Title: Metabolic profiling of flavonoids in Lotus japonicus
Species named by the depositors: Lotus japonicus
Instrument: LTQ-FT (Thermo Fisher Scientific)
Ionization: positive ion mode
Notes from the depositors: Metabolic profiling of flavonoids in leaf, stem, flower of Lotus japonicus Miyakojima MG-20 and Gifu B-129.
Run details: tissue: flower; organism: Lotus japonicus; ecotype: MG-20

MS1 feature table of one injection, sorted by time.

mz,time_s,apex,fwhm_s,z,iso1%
815.9913,1975,2.6e4,27,-,-
1101.6545,1975,1.9e4,8,-,-
1243.2958,1976,5.2e4,7,1,59
290.5746,1976,2.6e4,4,2,35
1275.2308,1976,2.1e4,7,1,48
1229.2808,1976,2.0e4,8,-,-
610.2662,1977,6.0e4,3,-,-
1221.3134,1977,3.4e4,7,1,46
1197.2900,1978,5.4e4,9,1,58
290.5747,1978,3.1e4,4,2,29
445.1334,1978,2.7e4,4,-,-
1214.3148,1978,2.0e4,10,-,-
298.0844,1979,6.5e4,6,-,-
1175.3087,1979,3.8e4,8,1,69
249.2058,1979,3.3e4,4,1,23
904.2104,1979,2.4e4,10,2,90
622.1256,1979,2.3e4,5,-,-
816.9850,1980,7.7e4,28,1,31
376.0380,1980,6.9e4,34,-,-
1189.3241,1980,4.8e4,9,1,66
596.1574,1981,9.7e4,9,-,-
633.1216,1981,4.4e4,15,-,-
727.2186,1981,4.0e4,11,1,32
911.7200,1981,3.9e4,10,2,57
1206.3507,1981,3.7e4,9,1,74
1203.4384,1981,3.5e4,10,-,-
812.9905,1981,3.1e4,15,-,-
271.1878,1981,2.5e4,7,-,-
1208.2965,1981,2.4e4,7,2,139
605.6542,1981,2.4e4,10,2,67
1251.2377,1981,2.0e4,8,1,59
1227.2797,1982,4.1e4,10,1,60
1243.2422,1982,3.3e4,10,1,64
614.1389,1982,2.7e4,10,-,-
757.2182,1982,2.2e4,9,-,-
433.1110,1982,7.8e4,3,-,-
819.9856,1982,1.6e4,8,-,-
445.1340,1983,4.3e4,8,-,-
911.2182,1983,4.2e4,9,-,-
1204.4425,1983,2.3e4,13,-,-
1255.2335,1983,2.1e4,3,-,-
378.0350,1984,6.3e4,10,-,-
698.1645,1984,1.9e4,11,-,-
462.1605,1984,1.8e4,10,-,-
618.1510,1985,4.1e4,15,-,-
249.2059,1985,3.7e4,7,-,-
811.9190,1985,1.7e4,38,-,-
1061.2746,1985,1.6e4,7,-,-
814.9649,1985,3.1e4,4,-,-
697.1604,1986,5.5e4,11,-,-
611.2911,1986,2.5e4,4,-,-
645.2630,1987,3.4e4,9,-,-
512.3427,1987,1.7e4,7,-,-
207.1600,1988,1.1e5,4,-,-
644.2594,1989,1.0e5,8,-,-
249.2059,1990,3.5e4,11,-,-
642.2391,1990,1.9e4,12,-,-
607.2019,1990,1.8e4,9,1,42
644.2493,1991,6.6e4,3,-,-
536.2269,1991,1.9e4,9,-,-
287.0706,1997,8.4e4,3,-,-
786.2811,1997,2.7e4,9,1,37
480.1686,1998,1.8e4,7,-,-
481.0975,1999,2.5e4,35,-,-
378.0350,2000,6.3e4,25,-,-
1140.5979,2001,4.0e4,2,-,-
823.3935,2001,1.8e4,3,-,-
810.3892,2002,5.6e4,4,-,-
379.0388,2002,3.6e4,3,-,-
249.2058,2003,3.5e4,6,-,-
680.2480,2004,5.6e4,10,1,38
266.2322,2004,2.8e4,5,-,-
1118.6787,2005,1.8e4,6,-,-
1140.6022,2007,4.0e4,3,-,-
260.1127,2007,2.4e4,10,-,-
550.8485,2007,1.7e4,68,1,57
249.2059,2008,3.1e4,5,-,-
271.1877,2011,2.7e4,4,-,-
266.2323,2011,2.4e4,3,-,-
380.0321,2011,2.2e4,52,-,-
542.2595,2012,1.6e4,9,-,-
551.3516,2013,4.6e4,35,-,-
487.0845,2013,7.2e4,12,-,-
1073.3756,2013,3.5e4,12,-,-
991.1111,2013,2.7e4,8,1,51
503.0585,2013,2.1e4,10,-,-
475.5906,2013,2.0e4,8,2,45
983.1168,2014,6.3e4,8,1,43
716.1235,2014,3.2e4,9,2,85
266.2325,2014,2.6e4,9,-,-
948.1710,2014,2.4e4,7,2,110
232.5514,2015,8.0e4,10,-,-
271.1878,2015,2.4e4,4,-,-
376.0379,2016,6.5e4,11,-,-
967.1548,2016,2.5e4,9,-,-
488.0879,2016,1.7e4,13,-,-
1074.3789,2017,2.1e4,5,-,-
207.1612,2017,7.7e4,4,-,-
378.0349,2018,5.6e4,6,-,-
249.2059,2018,3.9e4,8,1,22
1127.2488,2018,2.4e4,8,1,65
663.1530,2019,5.9e4,8,1,30
1101.6550,2019,1.8e4,8,-,-
1081.2432,2021,4.6e4,6,1,55
249.2058,2022,3.8e4,4,-,-
376.0379,2023,6.5e4,7,-,-
266.2324,2023,2.3e4,4,-,-
377.0395,2024,5.2e4,3,-,-
1251.2374,2024,3.1e4,14,-,-
625.1761,2024,2.1e4,7,-,-
622.1259,2024,2.0e4,13,2,56
614.6412,2024,1.7e4,11,-,-
551.3425,2025,2.9e4,2,-,-
1213.3122,2025,7.0e4,16,1,32
1243.2433,2025,5.0e4,15,1,52
812.9904,2025,3.4e4,20,-,-
1209.8024,2025,3.1e4,5,-,-
595.1277,2025,1.7e4,8,-,-
378.0350,2026,7.2e4,10,-,-
911.2184,2026,5.9e4,14,2,111
1189.3242,2026,5.2e4,12,-,-
1227.2796,2026,4.5e4,16,1,72
1209.3006,2026,4.5e4,14,1,21
605.6542,2026,3.2e4,15,2,60
614.1389,2026,2.4e4,15,-,-
1141.6644,2027,3.3e4,3,-,-
376.0380,2027,7.7e4,48,-,-
1253.2373,2027,1.6e4,15,-,-
298.0834,2028,6.1e4,7,2,24
757.2185,2028,5.2e4,8,1,39
249.2058,2028,3.9e4,3,-,-
260.1127,2028,2.5e4,6,-,-
380.0304,2029,8.3e4,3,-,-
433.1126,2029,6.4e4,12,1,20
814.9605,2029,6.0e4,4,-,-
1190.3282,2030,3.2e4,10,-,-
266.2325,2030,3.1e4,5,-,-
1101.6546,2030,2.1e4,15,-,-
595.1936,2030,1.9e4,14,-,-
819.9859,2030,1.8e4,11,-,-
1208.7990,2031,4.9e4,13,-,-
320.5862,2031,3.8e4,11,2,22
633.1214,2031,3.7e4,20,-,-
320.5833,2031,2.1e4,10,2,41
297.5885,2031,1.7e4,15,-,-
814.9880,2032,7.4e4,19,1,32
378.0349,2032,6.3e4,4,-,-
618.1368,2032,2.2e4,4,-,-
818.9821,2032,4.5e4,14,-,-
1208.2975,2032,4.4e4,13,-,-
1203.4384,2032,2.6e4,15,1,76
1257.3118,2033,2.9e4,10,1,58
820.9794,2033,1.7e4,12,-,-
302.1584,2034,2.5e4,3,-,-
813.9952,2034,2.0e4,12,-,-
813.2446,2034,9.6e4,8,1,42
663.1530,2034,5.6e4,9,1,36
663.1365,2035,3.0e4,4,-,-
1252.2386,2035,2.7e4,8,-,-
835.2263,2035,1.7e4,7,-,-
945.1376,2036,1.7e4,6,-,-
807.2360,2036,1.6e4,7,2,112
266.2325,2037,2.5e4,7,-,-
260.1127,2038,1.8e4,4,-,-
551.3416,2039,3.2e4,5,-,-
1118.6756,2040,4.1e4,3,-,-
378.0348,2041,5.9e4,5,-,-
1101.6547,2041,1.9e4,7,-,-
617.1365,2041,7.0e4,4,-,-
433.1103,2043,2.6e4,3,-,-
260.1127,2044,2.0e4,11,-,-
534.2115,2044,1.9e4,25,-,-
249.2058,2045,3.3e4,4,-,-
266.2324,2045,3.0e4,6,-,-
271.1878,2045,2.8e4,8,-,-
843.2551,2047,6.1e4,9,1,45
378.0349,2047,6.0e4,7,-,-
249.2057,2047,3.3e4,3,-,-
647.1583,2048,2.0e4,5,1,39
1241.3160,2049,2.2e4,7,1,76
312.5883,2049,1.9e4,6,-,-
249.2059,2050,3.2e4,5,-,-
634.6526,2051,2.8e4,12,-,-
266.2323,2051,2.6e4,4,-,-
1203.4385,2051,1.7e4,16,-,-
1125.6356,2052,1.1e5,4,-,-
1103.6627,2052,2.6e4,3,-,-
298.0843,2052,5.5e4,5,-,-
271.1878,2052,2.9e4,10,-,-
260.1127,2052,2.2e4,7,-,-
1251.2378,2052,1.8e4,10,-,-
911.1891,2053,4.3e4,4,-,-
742.2269,2053,5.1e4,10,1,20
1243.2431,2053,2.2e4,12,1,50
887.2815,2053,1.8e4,7,-,-
297.5808,2054,9.9e4,13,2,55
596.1574,2054,8.3e4,7,-,-
911.7200,2054,4.3e4,12,2,80
266.2324,2054,2.2e4,3,-,-
277.1386,2055,3.9e4,3,-,-
1335.3820,2055,1.8e4,6,-,-
1208.2974,2055,3.2e4,9,2,132
1227.2794,2055,2.5e4,10,-,-
635.1545,2055,2.0e4,11,-,-
635.2334,2055,1.8e4,8,-,-
594.6633,2055,1.8e4,10,-,-
911.2187,2056,5.0e4,11,-,-
598.1738,2056,2.2e4,12,-,-
250.2079,2056,3.3e4,3,-,-
586.2526,2056,2.2e4,7,-,-
618.1503,2057,2.5e4,14,-,-
450.1117,2057,4.3e4,9,-,-
911.1970,2058,3.4e4,3,-,-
277.1386,2058,1.8e4,6,-,-
266.2324,2059,2.4e4,5,-,-
1101.6548,2059,1.9e4,7,1,69
611.2889,2060,2.0e4,3,-,-
249.2059,2061,3.8e4,13,1,19
510.2180,2061,6.4e4,8,1,24
515.1733,2061,3.9e4,8,1,26
625.2451,2061,1.6e4,7,-,-
493.1914,2062,4.9e4,8,1,28
266.2324,2062,2.8e4,6,-,-
816.9673,2063,2.3e4,3,-,-
260.1127,2064,2.5e4,5,-,-
260.1126,2067,1.7e4,4,-,-
741.2232,2068,1.1e5,8,1,34
597.1447,2068,2.0e4,11,-,-
411.1412,2069,4.3e4,4,-,-
503.0793,2069,2.0e4,9,-,-
260.1126,2072,2.0e4,5,-,-
266.2324,2074,3.0e4,9,-,-
1067.2266,2074,2.2e4,9,1,45
282.5775,2075,6.9e4,5,-,-
1173.4285,2076,2.5e4,10,1,78
380.0321,2076,2.3e4,69,-,-
588.1401,2076,1.8e4,10,-,-
1126.6434,2076,2.6e4,3,-,-
376.0379,2076,6.1e4,11,-,-
933.2654,2076,5.2e4,12,1,52
1151.2842,2077,1.1e5,8,1,57
587.1369,2077,7.2e4,10,-,-
271.1878,2077,3.1e4,12,-,-
283.0794,2077,2.2e4,8,-,-
603.1110,2077,2.2e4,9,-,-
1167.2592,2077,2.0e4,8,1,58
866.2024,2077,1.8e4,7,2,95
810.3969,2078,7.7e4,3,-,-
435.0921,2078,2.8e4,8,-,-
249.2058,2079,3.5e4,7,-,-
266.2324,2079,2.6e4,8,1,14
260.1127,2079,2.2e4,10,-,-
378.0349,2082,5.7e4,5,-,-
1197.2913,2082,2.9e4,8,1,57
810.3962,2083,8.9e4,3,-,-
249.2057,2084,3.0e4,3,-,-
287.0547,2084,1.9e4,4,-,-
305.5799,2085,6.9e4,7,-,-
260.1126,2085,1.9e4,3,-,-
1243.2956,2087,9.2e4,15,1,57
1219.4334,2087,2.7e4,14,-,-
306.0821,2087,2.1e4,13,-,-
203.7217,2087,1.9e4,12,-,-
811.9192,2087,1.8e4,70,-,-
1239.3434,2088,3.2e4,16,-,-
743.2138,2088,3.1e4,17,1,37
896.2006,2088,1.8e4,9,1,54
287.0547,2089,1.9e4,7,-,-
649.1163,2090,3.1e4,19,-,-
1275.2318,2091,2.6e4,15,-,-
935.2104,2091,1.9e4,14,2,79
266.2324,2092,2.4e4,10,-,-
271.1879,2092,3.0e4,8,-,-
630.1341,2092,2.7e4,15,-,-
260.1127,2092,2.5e4,8,-,-
376.0379,2093,6.6e4,18,-,-
1101.6550,2093,1.7e4,10,-,-
1238.3400,2094,5.3e4,15,-,-
641.1710,2094,2.3e4,12,-,-
1245.3016,2094,2.3e4,15,-,-
306.0823,2094,2.2e4,7,-,-
751.2656,2094,2.0e4,10,1,34
1129.3391,2094,1.9e4,9,1,46
786.3021,2095,2.4e4,10,-,-
1220.4365,2095,1.9e4,15,1,49
449.1077,2096,3.6e4,18,-,-
266.2324,2096,2.7e4,4,-,-
350.1444,2098,9.6e4,10,-,-
1140.6165,2099,3.6e4,3,-,-
967.3439,2099,2.5e4,9,1,41
266.2324,2100,3.3e4,4,-,-
556.2598,2100,1.9e4,8,-,-
277.1389,2101,2.9e4,2,-,-
1126.6404,2101,2.4e4,8,-,-
271.1878,2103,2.8e4,11,1,18
433.1128,2103,2.1e4,9,-,-
370.6086,2103,2.1e4,10,2,57
370.6122,2104,3.8e4,9,2,31
763.2053,2105,6.8e4,9,1,37
249.2059,2105,3.9e4,8,-,-
260.1127,2105,1.9e4,14,-,-
391.2851,2106,1.7e4,4,-,-
570.3244,2107,1.6e4,8,-,-
266.2324,2107,2.7e4,5,-,-
765.2234,2112,3.5e4,10,-,-
565.1557,2114,3.4e4,10,-,-
800.2603,2114,2.8e4,10,1,38
709.2336,2114,2.0e4,39,-,-
610.2737,2115,5.1e4,5,-,-
811.4177,2115,5.0e4,137,-,-
711.1764,2116,2.3e4,8,-,-
1163.7294,2116,2.3e4,8,-,-
1003.3284,2116,2.1e4,9,1,40
372.1264,2118,3.4e4,9,-,-
376.0379,2120,6.9e4,21,-,-
266.2324,2120,2.6e4,7,-,-
271.1878,2121,2.2e4,8,-,-
1059.2965,2123,1.8e4,14,1,52
1163.2319,2124,2.3e4,3,-,-
266.2323,2124,2.9e4,3,-,-
271.1878,2125,2.9e4,7,-,-
1163.5639,2125,2.6e4,5,-,-
621.1788,2126,4.1e4,9,1,30
299.5987,2126,2.9e4,7,2,23
581.1862,2126,1.7e4,12,-,-
249.2059,2127,4.0e4,8,-,-
260.1126,2127,1.8e4,6,-,-
1126.6863,2130,6.0e4,91,-,-
611.2862,2130,3.0e4,3,-,-
271.1877,2130,2.7e4,3,-,-
550.8485,2130,2.0e4,126,-,-
251.5954,2130,1.9e4,8,-,-
1125.6545,2131,9.8e4,3,-,-
376.0379,2131,6.3e4,7,-,-
1058.4221,2131,2.0e4,7,1,61
810.3983,2132,7.1e4,3,-,-
543.1842,2132,7.0e4,8,1,18
540.2437,2132,4.1e4,10,-,-
653.2549,2132,2.6e4,9,-,-
1063.3771,2132,2.5e4,8,-,-
1129.4746,2132,2.3e4,11,1,75
271.1878,2133,2.7e4,11,-,-
610.2668,2133,6.3e4,3,-,-
250.2102,2134,4.4e4,3,-,-
682.1524,2134,4.0e4,2,-,-
1126.6392,2134,2.3e4,4,-,-
703.1482,2135,2.4e4,8,-,-
380.0334,2136,5.5e4,3,-,-
379.1012,2136,5.4e4,3,-,-
481.0979,2137,4.6e4,3,-,-
250.2105,2137,3.8e4,3,-,-
562.3336,2138,2.0e4,216,-,-
487.2150,2139,4.0e4,10,1,25
482.2594,2139,3.6e4,9,1,25
249.2058,2141,4.1e4,4,-,-
1101.6552,2141,2.1e4,5,-,-
540.6143,2146,3.7e4,3,-,-
378.0350,2146,7.0e4,31,-,-
492.2438,2146,5.6e4,10,-,-
457.2067,2146,3.3e4,9,1,36
266.2324,2146,2.9e4,7,-,-
271.1877,2146,2.5e4,8,-,-
497.1992,2147,2.7e4,9,-,-
260.1127,2147,1.7e4,8,-,-
760.3020,2148,2.1e4,9,1,45
550.8484,2148,1.8e4,41,1,23
493.2472,2148,1.7e4,9,-,-
249.2059,2150,3.8e4,8,-,-
277.1406,2151,2.5e4,3,-,-
250.2111,2152,3.2e4,4,-,-
413.6306,2153,3.6e4,12,2,39
828.2406,2153,1.6e4,8,-,-
377.0421,2153,4.0e4,3,-,-
849.2416,2154,9.6e4,10,1,42
260.1126,2154,2.1e4,3,-,-
266.2324,2154,3.0e4,6,-,-
849.2137,2155,5.3e4,4,-,-
611.1631,2155,1.9e4,3,-,-
249.2059,2157,3.6e4,16,-,-
610.2664,2158,9.6e4,4,-,-
376.0380,2158,6.8e4,39,-,-
271.1878,2158,2.5e4,8,-,-
711.1764,2158,1.9e4,14,-,-
260.1127,2158,1.7e4,8,-,-
1140.6078,2160,5.5e4,5,-,-
266.2324,2161,3.1e4,4,-,-
880.2559,2161,2.2e4,19,-,-
271.1878,2162,2.5e4,5,-,-
810.3961,2163,6.1e4,4,-,-
308.1158,2163,4.5e4,3,-,-
551.3399,2163,2.8e4,4,-,-
761.2530,2163,1.8e4,9,-,-
796.2901,2165,2.4e4,7,-,-
260.1127,2167,2.1e4,8,-,-
266.2323,2168,2.9e4,9,-,-
519.2410,2169,3.3e4,13,1,30
857.2458,2170,2.7e4,16,-,-
879.2522,2171,4.6e4,21,-,-
249.2058,2171,4.0e4,6,1,17
428.6359,2171,2.5e4,19,-,-
